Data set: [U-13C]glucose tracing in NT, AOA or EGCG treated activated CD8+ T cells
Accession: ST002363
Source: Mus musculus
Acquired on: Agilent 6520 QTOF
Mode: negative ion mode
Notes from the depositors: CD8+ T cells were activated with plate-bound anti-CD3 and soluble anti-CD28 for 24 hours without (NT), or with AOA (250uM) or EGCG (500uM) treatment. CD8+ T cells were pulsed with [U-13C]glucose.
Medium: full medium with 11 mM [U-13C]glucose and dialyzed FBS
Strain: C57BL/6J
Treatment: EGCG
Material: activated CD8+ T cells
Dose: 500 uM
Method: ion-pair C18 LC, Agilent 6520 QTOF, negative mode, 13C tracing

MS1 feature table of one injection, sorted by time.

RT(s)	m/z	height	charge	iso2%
358	748.840	2.1e3	-	-
358	846.803	1.5e3	1	-
358	777.818	1.4e3	-	-
358	743.822	1.4e3	-	-
358	778.818	1.4e3	1	-
358	947.793	1.1e3	-	-
358	817.827	2.1e3	1	-
358	749.840	1.8e3	-	-
358	1123.774	1.7e3	-	-
358	1186.741	1.3e3	1	-
358	913.797	1.2e3	-	-
358	879.803	1.2e3	-	-
358	1084.765	1.2e3	1	-
358	1049.773	1.1e3	-	-
359	884.816	2.5e3	1	-
359	952.804	2.0e3	-	-
359	1224.756	1.3e3	1	43
359	1220.746	1.2e3	-	-
359	1156.769	1.2e3	-	-
359	816.828	2.4e3	-	-
359	1258.749	2.0e3	-	-
359	1054.785	4.4e3	1	36
359	822.344	1.6e3	-	-
359	1124.771	1.5e3	-	-
359	754.357	1.3e3	-	-
359	250.966	1.8e3	-	-
359	1088.781	1.6e3	1	-
359	1327.737	1.3e3	1	-
360	753.855	3.8e3	-	-
360	1190.760	2.6e3	1	44
360	719.861	2.5e3	-	-
360	1360.730	1.3e3	1	-
360	920.810	2.6e3	-	-
360	856.836	2.5e3	-	-
360	890.830	2.3e3	-	-
360	1292.744	1.3e3	-	-
360	1157.770	1.2e3	-	-
360	1122.772	3.5e3	-	-
360	953.802	1.5e3	-	-
360	1394.724	1.2e3	1	-
360	1020.794	1.7e3	1	-
360	958.321	1.6e3	1	-
360	659.971	1.3e3	-	-
360	1026.308	1.3e3	-	-
360	857.336	1.1e3	-	-
361	1326.738	1.6e3	-	-
361	591.982	1.2e3	-	-
361	923.824	4.2e3	-	-
361	1059.800	3.2e3	-	-
361	754.854	1.8e3	-	-
361	1399.738	1.7e3	1	-
361	1128.289	1.4e3	2	-
361	114.990	2.2e3	-	-
361	1331.751	1.9e3	-	-
361	1060.303	1.5e3	-	-
361	991.812	3.9e3	1	-
361	957.819	3.7e3	1	-
361	924.327	1.7e3	2	-
361	788.348	1.6e3	2	-
361	1433.732	1.5e3	-	-
361	890.332	1.5e3	-	-
362	1025.806	3.3e3	-	-
362	1195.776	2.7e3	1	37
362	1093.793	2.7e3	-	-
362	856.339	1.5e3	-	-
362	1467.723	1.5e3	1	48
362	1230.762	1.4e3	-	-
362	1162.285	1.3e3	-	-
362	1094.297	1.2e3	-	-
362	1263.762	2.3e3	-	-
362	889.830	4.4e3	-	-
362	1127.787	3.0e3	-	-
362	1161.781	2.5e3	1	-
362	822.843	2.2e3	-	-
362	1060.800	1.6e3	1	-
362	1535.713	1.1e3	-	-
362	1229.769	2.5e3	1	-
362	1365.743	1.8e3	-	-
362	1242.771	1.3e3	-	-
362	1298.257	1.2e3	2	-
363	1297.756	2.0e3	1	-
363	1094.795	1.6e3	-	-
363	1501.721	1.2e3	-	-
363	1026.806	1.8e3	-	-
363	1230.274	1.2e3	2	-
363	248.055	2.0e3	-	-
363	180.066	1.5e3	-	-
363	745.947	1.4e3	-	-
363	609.975	1.4e3	-	-
364	677.960	1.7e3	-	-
364	541.988	1.4e3	-	-
364	316.042	1.4e3	-	-
364	473.997	1.2e3	-	-
364	813.936	1.2e3	-	-
364	384.027	1.1e3	-	-
364	522.915	3.0e3	-	-
364	1178.464	1.2e3	-	-
365	590.902	3.0e3	-	-
365	690.881	1.5e3	-	-
365	998.828	1.3e3	-	-
